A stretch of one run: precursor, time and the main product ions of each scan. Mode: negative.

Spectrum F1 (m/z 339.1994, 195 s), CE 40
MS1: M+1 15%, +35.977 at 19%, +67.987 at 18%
65.993 : 48
82.913 : 52
126.919 : 48
134.046 : 51
169.851 : 58
183.011 : 329
246.260 : 50
301.803 : 99
339.199 : 999

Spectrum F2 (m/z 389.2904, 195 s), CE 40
54.099 : 233
55.698 : 214
56.794 : 222
59.013 : 999
76.735 : 242
80.950 : 243
101.147 : 237
102.223 : 228
301.790 : 398
332.458 : 244

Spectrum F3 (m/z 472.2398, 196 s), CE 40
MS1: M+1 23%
57.043 : 175
61.987 : 999
90.947 : 151
121.126 : 144
170.965 : 145
197.143 : 170

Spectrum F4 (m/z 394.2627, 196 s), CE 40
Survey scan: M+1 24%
59.012 : 130
61.987 : 999
184.087 : 66
187.163 : 62
301.797 : 117

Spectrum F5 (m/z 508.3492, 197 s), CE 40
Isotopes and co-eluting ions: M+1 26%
61.987 : 999
251.177 : 235
301.798 : 476
505.364 : 254

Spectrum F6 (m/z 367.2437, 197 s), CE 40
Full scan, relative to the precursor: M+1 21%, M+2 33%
100.957 : 354
107.103 : 355
301.759 : 503
301.792 : 999

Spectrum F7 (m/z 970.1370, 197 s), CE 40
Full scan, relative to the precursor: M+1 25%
68.893 : 360
226.828 : 377
301.791 : 999
337.151 : 369
346.016 : 348

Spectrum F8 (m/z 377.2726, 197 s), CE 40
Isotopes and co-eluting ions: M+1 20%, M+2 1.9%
54.703 : 579
64.281 : 567
70.714 : 555
78.632 : 601
104.714 : 582
215.643 : 721
257.903 : 616
301.812 : 999

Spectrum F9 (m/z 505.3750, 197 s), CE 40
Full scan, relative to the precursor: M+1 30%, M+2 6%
59.013 : 999
167.950 : 68
227.227 : 66
266.878 : 66
274.954 : 66
301.781 : 237
496.120 : 74

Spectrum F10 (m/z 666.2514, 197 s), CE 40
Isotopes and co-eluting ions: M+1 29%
141.119 : 281
209.778 : 287
215.217 : 417
265.253 : 999
301.806 : 911
309.243 : 974
327.254 : 856
388.088 : 292
652.668 : 368

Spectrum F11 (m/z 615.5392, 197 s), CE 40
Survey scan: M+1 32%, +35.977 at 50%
164.177 : 159
213.055 : 161
221.801 : 176
283.263 : 999
301.780 : 219
604.918 : 200

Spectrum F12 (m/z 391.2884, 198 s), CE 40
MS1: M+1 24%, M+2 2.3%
59.012 : 999
301.786 : 12
331.266 : 19

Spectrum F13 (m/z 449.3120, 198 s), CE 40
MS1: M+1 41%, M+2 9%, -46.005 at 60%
258.982 : 304
281.136 : 304
301.791 : 999
345.734 : 283
399.397 : 292

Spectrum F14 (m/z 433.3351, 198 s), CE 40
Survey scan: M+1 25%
58.910 : 233
59.013 : 999
75.018 : 223
289.771 : 224
301.797 : 329

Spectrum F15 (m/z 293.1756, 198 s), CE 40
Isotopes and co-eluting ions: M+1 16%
96.959 : 359
136.088 : 305
177.092 : 84
192.116 : 175
193.159 : 545
220.146 : 564
221.154 : 999
236.105 : 751
249.185 : 161
293.178 : 661

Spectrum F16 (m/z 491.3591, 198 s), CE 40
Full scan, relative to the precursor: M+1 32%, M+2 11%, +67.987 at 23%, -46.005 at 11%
69.021 : 582
70.100 : 566
136.881 : 644
301.777 : 999

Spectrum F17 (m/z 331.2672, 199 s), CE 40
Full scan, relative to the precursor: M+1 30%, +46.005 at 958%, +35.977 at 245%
60.974 : 55
172.817 : 62
295.247 : 159
313.256 : 268
331.267 : 999

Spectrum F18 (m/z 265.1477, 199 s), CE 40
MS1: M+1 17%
54.665 : 48
92.558 : 49
96.959 : 999
158.067 : 55
265.148 : 917

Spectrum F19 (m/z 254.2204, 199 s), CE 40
50.388 : 71
73.254 : 91
74.991 : 76
78.342 : 80
107.450 : 97
132.346 : 92
186.368 : 74
213.398 : 78
254.221 : 999

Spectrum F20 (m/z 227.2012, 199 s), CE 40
59.492 : 73
82.560 : 81
113.073 : 84
136.541 : 83
175.566 : 85
227.201 : 999

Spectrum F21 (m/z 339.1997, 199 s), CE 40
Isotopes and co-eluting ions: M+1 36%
56.996 : 67
183.012 : 389
217.107 : 72
339.200 : 999

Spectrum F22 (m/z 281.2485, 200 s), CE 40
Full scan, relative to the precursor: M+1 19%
63.950 : 8
281.248 : 999

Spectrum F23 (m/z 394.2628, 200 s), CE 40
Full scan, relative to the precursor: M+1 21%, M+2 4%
59.013 : 202
61.987 : 999
215.836 : 97
293.830 : 91
301.779 : 188

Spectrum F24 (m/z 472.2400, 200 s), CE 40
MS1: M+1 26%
61.987 : 999
63.011 : 118
301.801 : 208
317.103 : 181

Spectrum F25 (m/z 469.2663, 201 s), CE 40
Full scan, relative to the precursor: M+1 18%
59.013 : 432
301.808 : 501
391.235 : 999
409.247 : 680
429.053 : 430

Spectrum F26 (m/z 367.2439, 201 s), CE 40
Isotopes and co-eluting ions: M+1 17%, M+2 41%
86.024 : 541
301.775 : 999
301.812 : 644

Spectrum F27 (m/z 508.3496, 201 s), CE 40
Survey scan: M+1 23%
59.013 : 170
61.987 : 999
301.787 : 287
404.370 : 164

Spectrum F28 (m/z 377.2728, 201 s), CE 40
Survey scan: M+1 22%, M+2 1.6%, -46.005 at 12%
134.886 : 830
160.855 : 745
202.127 : 945
301.809 : 999

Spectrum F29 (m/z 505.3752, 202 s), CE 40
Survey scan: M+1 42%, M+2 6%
59.013 : 999
217.988 : 57
301.777 : 112
301.811 : 74
445.356 : 91

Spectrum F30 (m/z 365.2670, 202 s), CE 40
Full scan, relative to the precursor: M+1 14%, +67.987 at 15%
59.013 : 163
59.032 : 115
283.265 : 999
301.786 : 211
312.271 : 115
365.268 : 143

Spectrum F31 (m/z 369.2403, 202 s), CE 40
81.034 : 278
83.049 : 999
89.951 : 84
113.846 : 87
139.990 : 95
301.797 : 387

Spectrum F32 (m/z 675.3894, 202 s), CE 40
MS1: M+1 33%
61.987 : 999
97.123 : 100
164.843 : 98
301.773 : 113
301.807 : 121
417.978 : 105
470.541 : 109
555.001 : 120

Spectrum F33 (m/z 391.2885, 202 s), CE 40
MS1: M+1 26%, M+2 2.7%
59.013 : 999
301.792 : 13
331.266 : 14

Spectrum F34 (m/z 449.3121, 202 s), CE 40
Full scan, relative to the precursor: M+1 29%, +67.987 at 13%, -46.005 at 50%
58.361 : 866
100.418 : 699
106.697 : 836
107.526 : 754
270.851 : 999

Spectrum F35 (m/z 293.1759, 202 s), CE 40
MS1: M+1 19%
96.959 : 322
136.089 : 274
177.091 : 73
192.115 : 234
193.159 : 554
220.146 : 519
221.154 : 999
236.105 : 634
249.187 : 259
293.177 : 658

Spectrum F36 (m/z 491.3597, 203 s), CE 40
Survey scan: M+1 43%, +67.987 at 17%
64.548 : 765
143.451 : 732
228.023 : 754
301.772 : 966
301.804 : 999

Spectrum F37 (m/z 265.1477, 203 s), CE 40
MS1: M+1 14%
96.959 : 905
106.117 : 42
206.017 : 48
265.148 : 999

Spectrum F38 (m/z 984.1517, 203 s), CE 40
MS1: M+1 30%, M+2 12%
103.035 : 635
204.076 : 664
219.127 : 773
301.790 : 999

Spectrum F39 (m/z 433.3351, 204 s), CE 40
59.012 : 999
132.015 : 190
195.006 : 194
226.904 : 180
332.330 : 188
358.135 : 216

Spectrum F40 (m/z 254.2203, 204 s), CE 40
64.305 : 104
103.720 : 86
111.997 : 96
148.839 : 92
254.220 : 999

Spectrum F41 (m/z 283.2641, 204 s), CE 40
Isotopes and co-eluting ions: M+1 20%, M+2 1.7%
283.264 : 999

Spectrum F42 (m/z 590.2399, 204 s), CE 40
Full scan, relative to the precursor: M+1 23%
61.746 : 236
68.995 : 999
79.465 : 233
91.580 : 235
112.984 : 855
113.437 : 264
168.098 : 253
307.400 : 240

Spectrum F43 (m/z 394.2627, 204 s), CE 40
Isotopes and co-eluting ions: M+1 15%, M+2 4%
59.013 : 128
61.987 : 999
86.273 : 72
88.213 : 73
301.795 : 313

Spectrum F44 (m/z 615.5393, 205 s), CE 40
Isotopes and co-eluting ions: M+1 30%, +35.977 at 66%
283.264 : 999
301.802 : 331
321.335 : 156
374.442 : 161

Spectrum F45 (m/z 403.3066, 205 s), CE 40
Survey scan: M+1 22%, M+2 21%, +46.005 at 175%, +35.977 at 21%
104.973 : 427
242.892 : 529
288.826 : 456
301.809 : 500
367.927 : 479
403.311 : 999

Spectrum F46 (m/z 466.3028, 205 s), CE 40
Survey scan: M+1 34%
59.013 : 375
61.987 : 999
134.877 : 392
244.100 : 405
301.775 : 587
301.809 : 846
342.862 : 408

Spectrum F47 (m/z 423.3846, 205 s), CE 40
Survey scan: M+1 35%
96.976 : 59
116.157 : 48
301.801 : 138
337.892 : 59
423.385 : 999

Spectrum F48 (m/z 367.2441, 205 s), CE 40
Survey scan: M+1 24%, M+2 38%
59.012 : 313
202.988 : 465
301.788 : 999

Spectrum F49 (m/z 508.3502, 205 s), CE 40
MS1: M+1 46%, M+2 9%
53.060 : 196
61.987 : 999
66.089 : 208
91.062 : 202
191.153 : 214
301.764 : 327
301.801 : 450
384.063 : 232

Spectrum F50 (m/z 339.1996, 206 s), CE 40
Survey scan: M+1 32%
181.056 : 88
183.011 : 427
301.780 : 109
339.200 : 999

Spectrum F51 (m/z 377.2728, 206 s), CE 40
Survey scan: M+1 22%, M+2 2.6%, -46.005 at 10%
50.420 : 511
56.925 : 485
130.574 : 519
139.331 : 570
301.790 : 999
345.983 : 562

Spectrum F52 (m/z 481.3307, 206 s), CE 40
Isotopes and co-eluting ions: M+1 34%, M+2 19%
59.934 : 243
68.482 : 298
106.367 : 306
160.899 : 262
301.787 : 999

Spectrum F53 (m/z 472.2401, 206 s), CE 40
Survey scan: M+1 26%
50.118 : 156
61.987 : 999
85.424 : 154
92.190 : 185
108.305 : 164
124.304 : 178
124.450 : 186
150.481 : 185
202.502 : 163
350.510 : 174

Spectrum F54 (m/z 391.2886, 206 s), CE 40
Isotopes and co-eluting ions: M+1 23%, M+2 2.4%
59.013 : 999
301.791 : 10
331.268 : 26
382.802 : 11

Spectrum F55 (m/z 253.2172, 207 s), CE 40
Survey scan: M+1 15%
215.994 : 16
253.217 : 999

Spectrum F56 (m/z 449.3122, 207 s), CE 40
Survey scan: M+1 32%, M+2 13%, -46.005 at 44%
52.526 : 442
59.183 : 511
71.861 : 460
301.795 : 999
356.172 : 568
386.044 : 619

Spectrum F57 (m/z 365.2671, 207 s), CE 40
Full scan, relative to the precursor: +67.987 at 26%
59.013 : 181
283.264 : 999
298.698 : 87
301.786 : 149
365.266 : 283

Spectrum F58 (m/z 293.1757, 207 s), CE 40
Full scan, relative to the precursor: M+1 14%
71.013 : 97
96.959 : 285
136.089 : 217
192.115 : 125
193.159 : 548
220.146 : 425
221.154 : 999
236.105 : 694
249.186 : 229
293.177 : 529

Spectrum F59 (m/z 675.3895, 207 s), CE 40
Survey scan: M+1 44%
61.987 : 999
159.865 : 99
209.185 : 98
224.238 : 127
265.187 : 119
300.332 : 98
301.801 : 214
343.037 : 118
550.410 : 131

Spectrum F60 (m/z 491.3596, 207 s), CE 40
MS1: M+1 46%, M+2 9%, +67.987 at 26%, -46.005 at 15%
61.987 : 719
137.961 : 659
301.782 : 999
315.084 : 745
425.903 : 773
472.386 : 896

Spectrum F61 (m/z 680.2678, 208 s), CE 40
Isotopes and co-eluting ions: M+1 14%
105.044 : 231
160.204 : 291
200.933 : 265
279.269 : 999
311.976 : 264
323.261 : 676
341.271 : 821
355.286 : 499
604.403 : 249

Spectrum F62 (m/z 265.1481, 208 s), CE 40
91.863 : 39
96.959 : 999
214.164 : 44
265.148 : 922

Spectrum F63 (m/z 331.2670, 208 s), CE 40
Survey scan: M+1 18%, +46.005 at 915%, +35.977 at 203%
119.994 : 84
295.245 : 129
313.258 : 114
331.267 : 999

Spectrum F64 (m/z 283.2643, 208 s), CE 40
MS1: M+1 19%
283.192 : 6
283.264 : 999
283.340 : 7

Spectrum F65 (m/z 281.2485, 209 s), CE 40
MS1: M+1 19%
70.310 : 13
281.248 : 999

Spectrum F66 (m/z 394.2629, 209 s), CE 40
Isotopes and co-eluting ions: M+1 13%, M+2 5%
59.013 : 146
60.016 : 90
61.987 : 999
95.893 : 80
135.835 : 85
170.178 : 95
172.900 : 98
215.213 : 122
261.146 : 107
301.798 : 333

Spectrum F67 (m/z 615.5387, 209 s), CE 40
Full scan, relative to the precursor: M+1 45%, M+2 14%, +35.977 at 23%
73.882 : 40
283.264 : 999
301.790 : 111
388.413 : 44
496.905 : 43
496.996 : 45

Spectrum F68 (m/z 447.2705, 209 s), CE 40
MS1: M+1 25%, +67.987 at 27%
59.013 : 710
73.077 : 99
74.040 : 88
141.016 : 270
283.264 : 999
301.791 : 159
365.268 : 845
430.951 : 114

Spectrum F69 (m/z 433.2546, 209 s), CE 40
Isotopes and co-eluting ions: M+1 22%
51.942 : 130
59.013 : 999
75.014 : 139
127.000 : 383
283.265 : 854
301.797 : 229
340.158 : 144
351.250 : 568

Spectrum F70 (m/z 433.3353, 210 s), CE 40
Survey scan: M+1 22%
59.013 : 999
73.077 : 101
127.000 : 353
283.264 : 768
301.796 : 242
351.252 : 457
365.266 : 316

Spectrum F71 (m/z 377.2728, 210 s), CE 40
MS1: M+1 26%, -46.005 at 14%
79.487 : 362
86.016 : 506
178.279 : 407
215.624 : 569
301.807 : 999

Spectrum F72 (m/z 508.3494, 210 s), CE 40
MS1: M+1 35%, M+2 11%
59.013 : 168
61.987 : 999
64.018 : 135
155.006 : 128
301.781 : 392
327.377 : 136

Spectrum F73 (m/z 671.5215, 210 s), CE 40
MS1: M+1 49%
63.081 : 95
78.958 : 108
217.176 : 90
273.898 : 91
283.264 : 999
301.796 : 140
365.267 : 509
589.521 : 439

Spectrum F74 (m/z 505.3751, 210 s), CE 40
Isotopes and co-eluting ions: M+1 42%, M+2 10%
59.013 : 999
154.821 : 38
258.987 : 32
301.796 : 46
445.353 : 65

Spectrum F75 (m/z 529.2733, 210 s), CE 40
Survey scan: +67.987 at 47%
59.013 : 458
78.018 : 150
117.931 : 152
141.016 : 438
276.831 : 155
283.265 : 554
301.786 : 999
356.154 : 184
365.267 : 508

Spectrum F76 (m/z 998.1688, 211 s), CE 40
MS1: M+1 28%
88.013 : 744
231.201 : 879
301.787 : 856
436.312 : 895
480.507 : 999
629.612 : 832

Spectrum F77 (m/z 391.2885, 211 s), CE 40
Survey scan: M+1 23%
59.013 : 999
301.771 : 19
301.808 : 19
331.267 : 22

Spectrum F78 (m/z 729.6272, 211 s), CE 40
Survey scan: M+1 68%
134.025 : 114
283.265 : 999
301.794 : 337
351.370 : 127
592.094 : 155
598.965 : 131
699.177 : 134

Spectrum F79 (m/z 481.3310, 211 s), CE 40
67.973 : 539
173.910 : 553
211.062 : 555
301.801 : 999

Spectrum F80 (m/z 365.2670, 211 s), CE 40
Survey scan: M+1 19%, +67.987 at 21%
59.013 : 172
121.900 : 33
283.264 : 999
301.793 : 75
365.267 : 381

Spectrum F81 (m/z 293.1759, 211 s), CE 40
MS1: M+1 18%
96.959 : 264
136.088 : 306
177.091 : 107
192.115 : 287
193.159 : 522
220.147 : 502
221.154 : 999
236.105 : 735
249.186 : 216
293.178 : 593

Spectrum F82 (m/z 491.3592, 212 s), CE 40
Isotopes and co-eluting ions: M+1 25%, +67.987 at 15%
75.980 : 926
93.056 : 669
203.894 : 688
221.941 : 711
301.801 : 999

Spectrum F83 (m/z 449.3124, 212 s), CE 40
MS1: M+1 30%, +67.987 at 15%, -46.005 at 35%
54.102 : 549
69.693 : 637
77.629 : 490
301.774 : 860
301.809 : 999

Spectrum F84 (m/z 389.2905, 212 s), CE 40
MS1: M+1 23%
59.013 : 999
61.988 : 254
92.940 : 276
176.092 : 234
278.210 : 262
301.773 : 357

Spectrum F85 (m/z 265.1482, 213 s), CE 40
63.985 : 44
90.977 : 50
96.959 : 852
131.153 : 58
265.148 : 999

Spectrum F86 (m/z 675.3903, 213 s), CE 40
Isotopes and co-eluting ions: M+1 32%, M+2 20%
61.987 : 999
259.819 : 111
301.801 : 164
370.239 : 116
500.685 : 103

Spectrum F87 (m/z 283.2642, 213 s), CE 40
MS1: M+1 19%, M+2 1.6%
283.191 : 8
283.264 : 999

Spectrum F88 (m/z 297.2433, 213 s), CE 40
183.011 : 610
297.243 : 999

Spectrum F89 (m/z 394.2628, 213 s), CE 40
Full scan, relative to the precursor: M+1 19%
59.013 : 146
61.987 : 999
301.807 : 95
326.869 : 95

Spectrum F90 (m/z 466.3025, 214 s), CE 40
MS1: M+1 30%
61.987 : 999
88.886 : 357
108.030 : 345
199.211 : 389
301.802 : 481
317.387 : 433

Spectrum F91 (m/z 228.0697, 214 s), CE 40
72.987 : 91
92.049 : 144
141.001 : 290
156.012 : 763
228.070 : 999

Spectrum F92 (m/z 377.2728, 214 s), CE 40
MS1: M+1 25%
51.835 : 412
109.668 : 427
301.808 : 999

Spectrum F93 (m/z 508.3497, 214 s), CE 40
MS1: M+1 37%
61.979 : 135
61.987 : 999
301.771 : 256
301.805 : 320

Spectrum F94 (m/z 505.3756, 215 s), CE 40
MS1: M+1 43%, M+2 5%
59.013 : 999
64.946 : 46
331.265 : 56
445.353 : 96

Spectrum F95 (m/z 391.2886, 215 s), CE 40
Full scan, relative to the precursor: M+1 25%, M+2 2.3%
59.013 : 999
301.808 : 10
331.267 : 22

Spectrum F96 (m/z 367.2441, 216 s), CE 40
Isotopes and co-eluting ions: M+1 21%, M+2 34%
59.013 : 442
78.968 : 431
95.871 : 426
261.081 : 456
301.773 : 877
301.813 : 999

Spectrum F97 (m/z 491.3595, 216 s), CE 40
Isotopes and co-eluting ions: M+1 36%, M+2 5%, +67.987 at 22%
77.061 : 776
105.011 : 909
265.817 : 999
314.946 : 881

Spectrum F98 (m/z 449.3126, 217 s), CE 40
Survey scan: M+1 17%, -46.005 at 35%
62.069 : 626
70.900 : 794
148.845 : 682
310.325 : 999

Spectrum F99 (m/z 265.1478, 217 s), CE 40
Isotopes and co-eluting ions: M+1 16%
96.959 : 999
109.868 : 55
128.133 : 53
151.109 : 51
198.873 : 64
265.148 : 885

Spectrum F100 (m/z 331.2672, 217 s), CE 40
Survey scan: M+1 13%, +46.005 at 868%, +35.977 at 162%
66.885 : 96
295.245 : 119
313.257 : 180
331.267 : 999

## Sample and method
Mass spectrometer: Thermo Q Exactive HF hybrid Orbitrap
Run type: blank
Project: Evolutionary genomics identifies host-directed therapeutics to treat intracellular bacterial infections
